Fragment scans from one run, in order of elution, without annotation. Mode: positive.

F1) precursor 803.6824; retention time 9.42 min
ProductMz	INTENSITY
803.6837	100
662.6140	15
688.6271	12
184.0739	10
59.0628	8
641.6276	7
623.6124	4
786.6413	4
801.0994	2
339.2899	2
185.0744	2
340.2963	1
576.4973	1
366.3696	1

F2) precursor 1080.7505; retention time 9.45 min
ProductMz	INTENSITY
886.7231	100
1080.7506	34
1063.8848	10
1045.8799	10
184.0737	5

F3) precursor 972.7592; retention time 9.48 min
ProductMz	INTENSITY
972.7659	100
873.7086	29
467.3721	10
872.7072	4
383.2452	3
483.3656	2
313.2710	2
184.0743	2
912.5879	1
439.3767	1
465.3579	1
353.2297	1
437.3596	1
355.2828	1

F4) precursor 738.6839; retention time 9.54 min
ProductMz	INTENSITY
465.3929	100
549.4873	85
439.3779	69
577.5172	63
493.4234	56
467.4086	47
521.4550	33
495.4407	6

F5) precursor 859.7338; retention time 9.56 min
ProductMz	INTENSITY
184.0739	100
718.6776	93
185.0766	14
717.6667	5

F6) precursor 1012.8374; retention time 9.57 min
ProductMz	INTENSITY
1012.8387	100
427.3037	54
612.5890	28
994.8491	27
977.8511	16
594.5758	15
995.8566	13
401.2893	12
551.4992	9
313.2730	7
429.3191	7
409.2940	6
265.2522	6
391.2829	5

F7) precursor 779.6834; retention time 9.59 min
ProductMz	INTENSITY
779.6796	100
744.6200	26
59.0630	10
474.3323	7
762.6332	6
575.5032	4
726.6111	4
221.0472	4
493.4244	3
467.4117	3
473.3270	3
491.4156	3
578.5207	2
222.0462	2

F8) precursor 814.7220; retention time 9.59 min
ProductMz	INTENSITY
517.4253	100
599.5035	90
601.5182	71
573.4868	70
184.0740	65
797.6619	57
547.4719	55
575.5032	50
543.4390	37
515.4083	33
796.6771	24
519.4384	22
603.5307	15
571.4706	12

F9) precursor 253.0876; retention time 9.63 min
ProductMz	INTENSITY
195.0370	100
116.9688	76
59.0637	45
253.0912	11
134.9797	5

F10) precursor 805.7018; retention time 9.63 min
ProductMz	INTENSITY
805.6957	100
690.6454	46
59.0633	15
578.5253	4
788.6306	2

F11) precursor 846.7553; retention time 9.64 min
ProductMz	INTENSITY
661.6094	100
184.0740	55
788.6127	11
100.1135	7
811.6818	6
185.0770	5

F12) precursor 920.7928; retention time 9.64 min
ProductMz	INTENSITY
603.5335	100
575.5015	43
885.7852	43
775.6665	27
903.7984	21
491.3734	19
601.5178	18
493.3899	18
465.3568	18
507.3696	13
573.4869	13
605.5449	13
757.6284	10
735.6306	8

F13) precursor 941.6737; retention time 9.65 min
ProductMz	INTENSITY
195.0362	100
941.6764	85
747.6107	5
116.9685	5

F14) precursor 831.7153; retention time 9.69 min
ProductMz	INTENSITY
831.7094	100
690.6437	19
59.0630	17
184.0731	4
814.6733	3
604.5418	3
394.4038	2
395.4080	2
796.6630	1
340.2922	1
689.6486	1
716.6574	1
603.5297	1
339.2910	1

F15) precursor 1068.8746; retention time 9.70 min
ProductMz	INTENSITY
1068.8737	100
1033.8804	20
874.7147	19
1051.8862	10
1050.8995	5
873.7086	3
184.0727	1

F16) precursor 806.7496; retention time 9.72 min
ProductMz	INTENSITY
691.6452	100
100.1126	18
184.0723	16
509.4432	13
507.4341	10
59.0626	10
575.4904	8
535.4640	8
689.6448	7
534.4567	7
506.4282	7
746.6201	7
508.4431	6
603.5081	6

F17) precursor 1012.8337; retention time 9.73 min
ProductMz	INTENSITY
1012.8365	100
313.2738	19
551.5002	18
549.4872	5
739.6282	5
577.5206	5
711.5961	4
427.3067	4
995.8611	4
850.8175	3
409.2933	2
612.5886	2
429.3204	2
710.5952	2

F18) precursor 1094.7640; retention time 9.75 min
ProductMz	INTENSITY
900.7413	100
1059.8973	19
1077.9062	9
184.0733	5
1076.9211	4

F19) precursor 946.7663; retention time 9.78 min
ProductMz	INTENSITY
946.7676	100
601.5179	25
491.3723	15
493.3876	14
801.6808	11
790.6536	9
783.6483	9
761.6498	9
501.3905	6
503.4081	6
603.5293	4
789.6494	4
911.8019	4
505.4231	4

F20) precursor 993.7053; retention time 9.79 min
ProductMz	INTENSITY
195.0363	100
993.7090	71

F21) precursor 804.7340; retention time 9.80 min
ProductMz	INTENSITY
507.4404	100
689.6415	53
533.4568	53
505.4243	50
519.4410	44
601.5179	44
587.5027	41
573.4874	31
547.4701	28
561.4881	23
559.4700	23
787.6801	21
545.4557	16
575.5038	10

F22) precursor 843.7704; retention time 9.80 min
ProductMz	INTENSITY
546.4584	100
826.6964	98
572.4742	93
548.4742	73
574.4900	70
545.4559	68
600.5056	66
598.4905	60
571.4719	53
547.4710	45
573.4860	36
599.5028	28
597.4871	25
602.5211	23

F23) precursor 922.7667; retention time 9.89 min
ProductMz	INTENSITY
922.7620	100
577.5182	16
575.5036	11
493.3888	10
467.3727	9
777.6855	7
603.5333	6
491.3731	4
507.3662	4
863.6462	4
503.4088	4
605.5444	4
509.3830	4
735.6320	3

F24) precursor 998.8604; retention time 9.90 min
ProductMz	INTENSITY
998.8568	100
537.5250	35
313.2747	25
555.5321	18
563.5397	14
427.3041	12
535.5076	6
581.5472	6
195.0359	5
553.5162	3
401.2933	3
409.2952	2
429.3197	2
265.2529	2

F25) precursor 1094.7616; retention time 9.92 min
ProductMz	INTENSITY
900.7363	100
1094.7625	28
1076.9229	12
1059.9222	8
1077.9333	5
184.0736	5

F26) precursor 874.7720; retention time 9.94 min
ProductMz	INTENSITY
689.6418	100
184.0746	82
185.0777	12
871.9167	5
186.0794	5

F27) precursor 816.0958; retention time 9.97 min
ProductMz	INTENSITY
184.0732	100
797.6793	5

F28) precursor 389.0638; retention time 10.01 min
ProductMz	INTENSITY
195.0370	100
116.9688	32
371.0552	18
134.9787	5
389.0689	4

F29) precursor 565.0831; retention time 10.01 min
ProductMz	INTENSITY
371.0537	100
195.0365	25
329.0087	11
565.0850	6
310.9966	5

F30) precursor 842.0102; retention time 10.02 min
ProductMz	INTENSITY
184.0739	100
544.5535	12
823.7486	12
264.2685	10
569.4525	6
125.0037	6
602.5889	5
571.4676	5

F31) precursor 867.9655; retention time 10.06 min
ProductMz	INTENSITY
184.0751	100
580.5337	94
850.7339	85
579.5377	79
547.4668	43
601.5060	36
594.5516	36
575.4872	35
535.4558	34
509.4455	33
595.4966	27
573.4880	18
601.5268	9
561.4872	9

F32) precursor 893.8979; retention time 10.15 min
ProductMz	INTENSITY
587.5000	100
599.4965	74
585.4886	33
867.7432	25
876.7693	25
589.5165	21
601.5129	21
578.5190	20
828.6655	17
88.0775	13
594.5103	10
599.5386	9
620.5320	7
135.1179	7

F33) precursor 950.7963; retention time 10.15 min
ProductMz	INTENSITY
950.7958	100
493.3854	18
603.5315	14
509.3814	7
605.5514	4
763.6625	4
491.3691	2
465.3934	2
463.3747	2
495.4046	2
679.5698	2
773.6267	2
774.6561	2
619.5225	2

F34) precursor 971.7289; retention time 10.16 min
ProductMz	INTENSITY
195.0365	100
971.7174	74
872.7081	15
846.5432	12
601.5199	6
116.9701	5
911.7249	5
825.6881	5
889.7167	4
876.6017	4

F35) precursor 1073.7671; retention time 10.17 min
ProductMz	INTENSITY
195.0359	100
1073.7643	80
879.7247	9
116.9681	4
1070.4545	4

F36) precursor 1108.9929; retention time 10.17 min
ProductMz	INTENSITY
1090.9447	100
1032.9144	16
645.6346	7
646.6404	7
664.6497	6
682.6692	6
663.6426	5
914.7393	5
872.6982	5
1073.9318	4
914.7664	4
632.6309	4

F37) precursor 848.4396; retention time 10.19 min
ProductMz	INTENSITY
576.5050	100
575.4967	90
550.4894	81
577.5083	78
574.4900	76
549.4813	63
551.4931	57
548.4744	51
602.5213	34
603.5256	32
573.4869	27
831.7323	21
547.4709	19
601.5172	11

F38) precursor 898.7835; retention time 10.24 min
ProductMz	INTENSITY
601.5129	100
881.7511	88
599.4977	85
898.7767	64
603.5245	21
863.7454	14
263.2371	12
339.2895	8
603.1234	8
337.2736	8
895.8981	7
265.2526	5
245.2268	4
602.9180	4

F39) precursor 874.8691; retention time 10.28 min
ProductMz	INTENSITY
577.5090	100
576.5057	96
601.5109	82
575.4976	79
857.7493	74
600.5070	63
603.5257	52
574.4915	52
602.5224	43
599.5041	19
573.4880	18
579.5254	16
578.5222	15
839.7394	10

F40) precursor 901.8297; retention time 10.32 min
ProductMz	INTENSITY
602.5162	100
603.5240	92
604.5281	82
601.5101	80
884.7669	74
600.5053	40
605.5395	13
599.5007	9
606.5426	9
184.0739	9
866.7556	7
898.8995	5

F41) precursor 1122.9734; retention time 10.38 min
ProductMz	INTENSITY
1122.9717	100
1104.9701	96
928.7706	10
620.5964	10
696.6854	9
648.6264	5
638.6063	5
602.5844	5
1105.9883	4
1087.9681	4

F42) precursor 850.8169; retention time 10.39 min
ProductMz	INTENSITY
577.5081	100
576.5051	90
551.4954	48
550.4905	39
579.5239	37
553.5087	36
552.5058	36
578.5208	33
575.5026	31
549.4869	14
605.5400	11
604.5356	8
833.7443	7

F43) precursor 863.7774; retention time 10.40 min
ProductMz	INTENSITY
863.7756	100
576.5026	15
577.5084	12
564.5131	8
551.4988	7
552.5090	6
592.5389	6
575.5006	5
604.5416	5
553.5081	5
550.4875	5
578.5258	4
59.0627	3
579.5219	3

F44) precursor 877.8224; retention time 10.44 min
ProductMz	INTENSITY
577.5101	100
578.5157	97
603.5262	81
604.5294	74
579.5258	63
576.5062	52
580.5284	49
602.5218	38
860.7676	24
605.5401	17
575.5004	17
606.5427	14
601.5145	12

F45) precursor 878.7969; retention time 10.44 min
ProductMz	INTENSITY
878.7962	100
578.5123	21
579.5189	18
604.5281	17
577.5072	15
605.5312	13
580.5269	12
603.5221	11
581.5315	7
576.5038	7
861.7704	5
602.5222	4
606.5444	3
607.5498	2

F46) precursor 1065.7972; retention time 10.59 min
ProductMz	INTENSITY
195.0361	100
1065.7986	94
871.6863	18
907.7622	14
116.9670	9
1031.7841	6
184.0723	5

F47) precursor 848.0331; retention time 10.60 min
ProductMz	INTENSITY
550.4798	100
184.0733	93
662.6298	65
574.4763	60
662.6063	39
576.5234	37
577.5116	28
575.5452	28
574.4984	28
574.5173	28
548.5135	27
664.6850	20
576.4962	19
575.5106	19

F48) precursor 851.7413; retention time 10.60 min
ProductMz	INTENSITY
578.5208	100
577.5179	73
552.5056	62
551.5034	43
550.4928	5

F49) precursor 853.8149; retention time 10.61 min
ProductMz	INTENSITY
579.5255	100
580.5281	84
578.5224	54
553.5093	40
554.5124	31
552.5058	30
577.5182	14
551.5020	9

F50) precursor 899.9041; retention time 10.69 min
ProductMz	INTENSITY
602.5203	100
600.5065	64
601.5153	49
599.4985	35
882.7582	34
184.0740	13
603.5306	7
604.5378	5
882.8247	4

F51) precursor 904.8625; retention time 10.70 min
ProductMz	INTENSITY
605.5374	100
604.5339	98
603.5276	70
602.5207	40
607.5534	37
606.5529	37
887.7935	27
601.5178	14
901.9159	6
265.2526	5
631.5544	4

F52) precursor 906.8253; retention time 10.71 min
ProductMz	INTENSITY
906.8264	100
606.5433	44
605.5388	36
607.5477	31
604.5334	20
603.5263	8
608.5582	6
889.7967	6
609.5605	4
602.5230	2

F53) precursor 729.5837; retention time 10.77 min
ProductMz	INTENSITY
340.2928	100
339.2890	99
390.2778	49
391.2797	44
711.5496	8

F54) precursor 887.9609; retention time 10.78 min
ProductMz	INTENSITY
590.5562	100
588.5413	81
589.5539	47
870.7949	41
587.5376	41
602.5207	27
601.5164	12
605.5424	7
577.5110	5
579.5237	4

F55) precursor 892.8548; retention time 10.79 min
ProductMz	INTENSITY
593.5396	100
592.5364	92
605.5397	62
604.5360	53
591.5295	44
619.5555	24
618.5515	18
590.5212	17
603.5332	15
579.5231	14
578.5211	14
577.5121	12
595.5537	11
594.5509	11

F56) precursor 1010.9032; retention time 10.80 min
ProductMz	INTENSITY
1010.9108	100
816.6523	32
816.6975	13
100.1131	6
184.0736	6
909.7770	6
606.5544	6
852.7891	5
668.5167	4
816.7269	4
667.5300	4
951.7255	2
605.5370	2
149.1351	2

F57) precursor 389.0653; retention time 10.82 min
ProductMz	INTENSITY
195.0368	100
116.9690	27
371.0549	19
389.0656	6
134.9796	4

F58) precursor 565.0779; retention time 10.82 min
ProductMz	INTENSITY
371.0542	100
195.0360	25
329.0060	12
565.0801	7
310.9979	6
116.9682	4

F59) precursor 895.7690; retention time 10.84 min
ProductMz	INTENSITY
895.7677	100
712.6406	3
836.6148	3
184.0741	2
579.5336	2
836.6458	2
551.5197	1
59.0627	1
690.6312	1
611.5342	1
613.5159	1
596.5671	1
595.5527	1
594.5212	1

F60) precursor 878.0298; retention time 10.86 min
ProductMz	INTENSITY
578.5203	100
577.5170	76
604.5358	66
603.5342	32
605.5475	28
579.5314	26
576.5044	7
860.7745	5
580.5329	5

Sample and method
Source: Mus musculus
Method: QTOF positive mode
Material: sciatic nerve
Time: 36 weeks of age
Strain: BKS (C57BLKS/J)
Genotype: db/+ heterozygote
Treatment: high-fat diet (54% kcal lard)
Data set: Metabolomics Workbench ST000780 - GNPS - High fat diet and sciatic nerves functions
